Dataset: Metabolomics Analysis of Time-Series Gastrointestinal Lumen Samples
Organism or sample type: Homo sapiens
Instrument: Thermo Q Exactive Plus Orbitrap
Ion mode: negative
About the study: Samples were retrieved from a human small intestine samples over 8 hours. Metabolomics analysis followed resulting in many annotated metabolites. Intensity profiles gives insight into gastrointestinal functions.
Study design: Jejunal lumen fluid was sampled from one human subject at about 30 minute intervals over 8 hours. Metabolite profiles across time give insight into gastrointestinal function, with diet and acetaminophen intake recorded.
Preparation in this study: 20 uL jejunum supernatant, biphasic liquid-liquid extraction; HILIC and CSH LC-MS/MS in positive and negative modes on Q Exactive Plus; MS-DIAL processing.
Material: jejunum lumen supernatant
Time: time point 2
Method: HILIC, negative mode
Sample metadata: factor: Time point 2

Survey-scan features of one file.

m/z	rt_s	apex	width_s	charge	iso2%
101.932	48	2.9e5	1	-	-
141.019	48	1.0e5	2	1	-
65.013	49	1.8e5	1	-	-
118.003	49	1.0e5	1	-	-
134.893	49	1.3e5	2	-	-
109.998	49	6.8e4	2	-	-
90.008	50	4.3e5	1	1	-
65.013	50	2.3e5	1	-	-
84.007	50	2.0e5	4	-	-
116.024	50	1.5e5	7	-	-
105.959	50	1.5e5	2	-	-
135.009	50	6.3e4	19	-	-
132.866	51	4.9e5	4	-	-
96.958	51	1.5e5	4	-	-
119.945	51	1.3e5	13	-	-
187.004	51	6.5e4	2	-	-
100.944	51	3.4e5	1	-	-
87.002	51	5.7e4	2	-	-
101.932	52	2.9e5	2	-	-
489.275	52	4.5e5	2	1	5
134.893	52	1.6e5	4	-	-
132.019	53	6.2e4	2	-	-
112.984	53	4.2e5	3	-	-
65.013	53	3.0e5	4	-	-
92.926	54	2.9e5	11	-	-
132.866	54	4.7e5	2	-	-
75.007	54	8.9e4	10	-	-
112.984	54	4.4e5	3	-	-
301.997	54	2.0e5	2	1	-
96.958	54	1.1e5	9	-	-
94.003	55	3.9e5	2	1	-
134.893	55	1.4e5	3	-	-
98.954	55	1.2e5	1	-	-
129.935	56	6.3e4	42	-	-
101.932	56	2.9e5	2	-	-
112.984	56	4.5e5	2	-	-
132.866	56	4.7e5	3	-	-
65.013	56	2.7e5	3	-	-
140.984	58	1.2e5	17	-	-
93.008	58	2.9e5	2	1	-
